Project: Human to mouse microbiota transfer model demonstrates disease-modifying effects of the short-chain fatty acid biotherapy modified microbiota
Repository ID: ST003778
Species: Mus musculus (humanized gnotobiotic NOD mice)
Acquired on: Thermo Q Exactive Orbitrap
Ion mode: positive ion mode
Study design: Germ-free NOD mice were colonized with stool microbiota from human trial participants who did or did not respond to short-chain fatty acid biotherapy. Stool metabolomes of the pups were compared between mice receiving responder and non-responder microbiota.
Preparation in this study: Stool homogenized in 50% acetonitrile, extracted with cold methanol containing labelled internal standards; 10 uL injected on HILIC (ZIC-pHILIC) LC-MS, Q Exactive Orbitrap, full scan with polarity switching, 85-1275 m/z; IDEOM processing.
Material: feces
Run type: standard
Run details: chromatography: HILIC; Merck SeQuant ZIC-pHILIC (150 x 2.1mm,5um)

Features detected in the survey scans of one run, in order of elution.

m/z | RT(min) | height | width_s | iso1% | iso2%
211.206 | 3.80 | 2.6e5 | 24 | - | -
300.181 | 3.81 | 5.2e5 | 22 | - | -
266.160 | 3.81 | 3.0e5 | 14 | - | -
921.569 | 3.81 | 2.6e5 | 11 | - | -
222.098 | 3.81 | 2.4e5 | 7 | - | -
504.240 | 3.81 | 2.1e5 | 29 | - | -
145.102 | 3.83 | 3.9e5 | 16 | - | -
181.123 | 3.83 | 3.9e5 | 35 | - | -
470.199 | 3.83 | 3.8e5 | 40 | - | -
999.603 | 3.83 | 3.3e5 | 11 | - | -
199.134 | 3.83 | 3.2e5 | 18 | - | -
311.185 | 3.83 | 2.0e5 | 28 | - | -
235.155 | 3.84 | 6.0e5 | 11 | - | -
302.197 | 3.84 | 5.0e5 | 30 | - | -
175.149 | 3.84 | 4.0e5 | 22 | - | -
240.196 | 3.84 | 3.6e5 | 23 | - | -
272.222 | 3.84 | 2.9e5 | 30 | - | -
448.235 | 3.84 | 2.6e5 | 20 | - | -
137.096 | 3.84 | 2.1e5 | 7 | - | -
771.633 | 3.84 | 1.9e5 | 8 | - | -
679.452 | 3.84 | 1.7e5 | 10 | - | -
193.159 | 3.86 | 6.0e5 | 31 | - | -
133.101 | 3.86 | 5.5e5 | 23 | - | -
195.139 | 3.86 | 5.1e5 | 28 | - | -
139.112 | 3.86 | 3.9e5 | 35 | - | -
359.295 | 3.86 | 3.9e5 | 16 | - | -
218.118 | 3.86 | 3.4e5 | 25 | - | -
492.240 | 3.86 | 3.3e5 | 25 | - | -
229.181 | 3.86 | 3.2e5 | 19 | - | -
876.602 | 3.86 | 3.1e5 | 9 | - | -
99.044 | 3.86 | 2.2e5 | 18 | - | -
293.175 | 3.86 | 2.1e5 | 31 | - | -
118.065 | 3.87 | 5.3e5 | 43 | - | -
242.212 | 3.87 | 3.7e5 | 21 | - | -
143.107 | 3.87 | 3.7e5 | 17 | - | -
394.332 | 3.87 | 3.1e5 | 10 | - | -
560.242 | 3.87 | 2.7e5 | 17 | - | -
252.181 | 3.87 | 2.4e5 | 10 | - | -
247.145 | 3.87 | 2.3e5 | 6 | - | -
270.103 | 3.89 | 6.3e5 | 26 | - | -
190.108 | 3.89 | 5.4e5 | 26 | - | -
207.192 | 3.89 | 5.1e5 | 8 | - | -
199.097 | 3.89 | 3.4e5 | 19 | - | -
205.107 | 3.89 | 3.3e5 | 23 | - | -
262.165 | 3.89 | 2.9e5 | 16 | - | -
237.149 | 3.89 | 2.8e5 | 29 | - | -
223.170 | 3.89 | 2.8e5 | 23 | - | -
113.090 | 3.89 | 2.4e5 | 13 | - | -
284.222 | 3.89 | 2.3e5 | 28 | - | -
392.208 | 3.91 | 6.8e5 | 23 | - | -
219.139 | 3.91 | 6.6e5 | 37 | - | -
183.139 | 3.91 | 5.5e5 | 22 | - | -
95.086 | 3.91 | 5.5e5 | 10 | - | -
224.168 | 3.91 | 4.7e5 | 5 | - | -
359.186 | 3.91 | 4.3e5 | 25 | - | -
202.144 | 3.91 | 3.8e5 | 21 | - | -
258.207 | 3.91 | 3.5e5 | 33 | - | -
490.225 | 3.91 | 3.0e5 | 35 | - | -
538.260 | 3.91 | 2.6e5 | 21 | - | -
166.051 | 3.91 | 2.3e5 | 7 | - | -
375.182 | 3.92 | 6.4e5 | 30 | - | -
243.184 | 3.92 | 6.3e5 | 30 | - | -
171.102 | 3.92 | 5.5e5 | 20 | - | -
202.181 | 3.92 | 3.7e5 | 18 | - | -
920.566 | 3.92 | 3.6e5 | 18 | - | -
326.254 | 3.92 | 2.5e5 | 15 | - | -
240.159 | 3.92 | 2.3e5 | 9 | - | -
1021.587 | 3.92 | 1.9e5 | 13 | - | -
224.209 | 3.94 | 7.1e5 | 17 | - | -
241.143 | 3.94 | 6.1e5 | 19 | - | -
207.240 | 3.94 | 4.9e5 | 14 | - | -
372.348 | 3.94 | 4.7e5 | 38 | - | -
269.164 | 3.94 | 4.0e5 | 20 | - | -
168.124 | 3.94 | 3.9e5 | 10 | - | -
360.238 | 3.94 | 2.6e5 | 26 | - | -
187.097 | 3.94 | 2.3e5 | 9 | - | -
201.128 | 3.94 | 2.3e5 | 11 | - | -
283.154 | 3.94 | 2.2e5 | 24 | - | -
253.107 | 3.94 | 2.0e5 | 13 | - | -
198.186 | 3.95 | 7.0e5 | 38 | - | -
232.191 | 3.95 | 5.8e5 | 20 | - | -
200.075 | 3.95 | 4.2e5 | 12 | - | -
215.165 | 3.95 | 4.1e5 | 25 | - | -
189.113 | 3.95 | 4.0e5 | 12 | - | -
184.170 | 3.95 | 3.7e5 | 18 | - | -
770.628 | 3.95 | 3.2e5 | 14 | - | -
253.143 | 3.95 | 3.1e5 | 29 | - | -
172.116 | 3.95 | 3.1e5 | 46 | - | -
203.107 | 3.95 | 3.0e5 | 46 | - | -
295.190 | 3.95 | 2.7e5 | 6 | - | -
284.150 | 3.95 | 2.6e5 | 17 | - | -
179.144 | 3.95 | 2.0e5 | 14 | - | -
174.113 | 3.97 | 7.3e5 | 17 | - | -
130.087 | 3.97 | 7.2e5 | 17 | - | -
142.123 | 3.97 | 7.0e5 | 18 | - | -
204.102 | 3.97 | 6.2e5 | 24 | - | -
263.113 | 3.97 | 5.1e5 | 14 | - | -
157.123 | 3.97 | 4.9e5 | 17 | - | -
331.254 | 3.97 | 4.7e5 | 24 | - | -
139.076 | 3.97 | 4.5e5 | 10 | - | -
473.198 | 3.97 | 4.1e5 | 24 | - | -
195.102 | 3.97 | 4.1e5 | 29 | - | -
456.219 | 3.97 | 3.8e5 | 28 | - | -
244.155 | 3.97 | 3.4e5 | 25 | - | -
192.124 | 3.97 | 3.3e5 | 21 | - | -
209.118 | 3.97 | 3.2e5 | 20 | - | -
309.228 | 3.97 | 3.1e5 | 18 | - | -
201.149 | 3.97 | 3.0e5 | 14 | - | -
131.070 | 3.97 | 3.0e5 | 22 | - | -
1065.546 | 3.97 | 2.8e5 | 17 | - | -
346.332 | 3.97 | 2.7e5 | 25 | - | -
221.139 | 3.97 | 2.4e5 | 6 | - | -
185.118 | 3.98 | 7.4e5 | 14 | - | -
186.186 | 3.98 | 6.1e5 | 16 | - | -
376.204 | 3.98 | 3.9e5 | 19 | - | -
189.076 | 3.98 | 3.4e5 | 13 | - | -
250.052 | 3.98 | 3.2e5 | 18 | - | -
421.269 | 3.98 | 2.9e5 | 22 | - | -
179.107 | 3.98 | 2.8e5 | 17 | - | -
220.155 | 3.98 | 2.5e5 | 8 | - | -
466.225 | 3.98 | 2.4e5 | 9 | - | -
464.210 | 3.98 | 1.7e5 | 9 | - | -
285.095 | 4.00 | 4.0e5 | 21 | - | -
159.081 | 4.00 | 2.6e5 | 13 | - | -
268.192 | 4.00 | 2.5e5 | 16 | - | -
446.198 | 4.00 | 2.3e5 | 10 | - | -
234.134 | 4.01 | 6.5e5 | 35 | - | -
254.118 | 4.01 | 4.7e5 | 27 | - | -
183.117 | 4.01 | 4.6e5 | 15 | - | -
170.154 | 4.01 | 3.7e5 | 17 | - | -
149.045 | 4.01 | 2.8e5 | 20 | - | -
88.076 | 4.01 | 2.8e5 | 17 | - | -
95.060 | 4.01 | 2.5e5 | 13 | - | -
477.248 | 4.01 | 2.5e5 | 20 | - | -
141.070 | 4.01 | 1.8e5 | 8 | - | -
224.204 | 4.03 | 7.1e5 | 7 | - | -
107.070 | 4.03 | 5.2e5 | 24 | - | -
364.197 | 4.03 | 4.6e5 | 18 | - | -
216.160 | 4.03 | 3.8e5 | 26 | - | -
250.178 | 4.03 | 3.8e5 | 20 | - | -
318.301 | 4.03 | 3.4e5 | 25 | - | -
261.121 | 4.03 | 3.2e5 | 29 | - | -
398.219 | 4.03 | 3.0e5 | 6 | - | -
129.070 | 4.03 | 2.8e5 | 16 | - | -
118.087 | 4.03 | 2.5e5 | 7 | - | -
199.180 | 4.03 | 2.3e5 | 17 | - | -
508.235 | 4.03 | 2.2e5 | 14 | - | -
180.160 | 4.04 | 5.6e5 | 16 | - | -
111.081 | 4.04 | 4.5e5 | 21 | - | -
200.129 | 4.04 | 4.1e5 | 17 | - | -
212.165 | 4.04 | 3.4e5 | 19 | - | -
303.163 | 4.04 | 3.2e5 | 7 | - | -
224.129 | 4.04 | 3.1e5 | 19 | - | -
131.086 | 4.04 | 3.0e5 | 18 | - | -
211.097 | 4.04 | 2.7e5 | 10 | - | -
105.033 | 4.04 | 2.5e5 | 9 | - | -
212.144 | 4.06 | 4.7e5 | 26 | - | -
791.579 | 4.06 | 4.4e5 | 16 | - | -
258.170 | 4.06 | 1.9e5 | 8 | - | -
246.170 | 4.07 | 6.5e5 | 23 | - | -
476.245 | 4.07 | 6.4e5 | 31 | - | -
936.561 | 4.07 | 4.9e5 | 10 | 68 | -
149.060 | 4.07 | 2.8e5 | 12 | - | -
252.102 | 4.09 | 6.0e5 | 17 | - | -
277.230 | 4.09 | 3.2e5 | 15 | - | -
608.386 | 4.09 | 2.9e5 | 10 | - | -
232.134 | 4.09 | 2.4e5 | 9 | - | -
201.168 | 4.09 | 2.2e5 | 7 | - | -
169.086 | 4.11 | 4.4e5 | 32 | - | -
228.123 | 4.11 | 4.0e5 | 22 | - | -
346.223 | 4.11 | 3.5e5 | 20 | - | -
262.165 | 4.11 | 2.8e5 | 10 | - | -
144.045 | 4.11 | 2.8e5 | 16 | - | -
87.287 | 4.11 | 2.6e5 | 5 | - | -
173.166 | 4.11 | 2.6e5 | 12 | - | -
178.123 | 4.12 | 5.3e5 | 26 | - | -
278.161 | 4.12 | 3.9e5 | 10 | - | -
177.092 | 4.12 | 3.6e5 | 26 | - | -
251.165 | 4.12 | 3.2e5 | 39 | - | -
99.044 | 4.12 | 2.9e5 | 11 | - | -
129.091 | 4.12 | 2.5e5 | 20 | - | -
294.119 | 4.14 | 5.2e5 | 11 | - | -
223.169 | 4.14 | 4.9e5 | 6 | - | -
271.144 | 4.15 | 5.8e5 | 17 | - | -
135.102 | 4.15 | 3.6e5 | 11 | - | -
637.281 | 4.15 | 2.7e5 | 6 | - | -
156.139 | 4.15 | 2.5e5 | 17 | - | -
97.991 | 4.15 | 2.1e5 | 15 | - | -
194.103 | 4.17 | 6.1e5 | 10 | - | -
314.218 | 4.17 | 5.0e5 | 12 | - | -
142.087 | 4.17 | 3.7e5 | 14 | - | -
330.124 | 4.17 | 3.7e5 | 10 | - | -
164.137 | 4.17 | 3.1e5 | 13 | - | -
87.398 | 4.17 | 2.8e5 | 6 | - | -
156.102 | 4.17 | 2.2e5 | 14 | - | -
339.269 | 4.18 | 7.1e5 | 19 | - | -
115.039 | 4.18 | 5.3e5 | 33 | - | -
87.287 | 4.18 | 4.9e5 | 7 | - | -
291.133 | 4.18 | 4.7e5 | 37 | - | -
177.076 | 4.20 | 6.6e5 | 13 | - | -
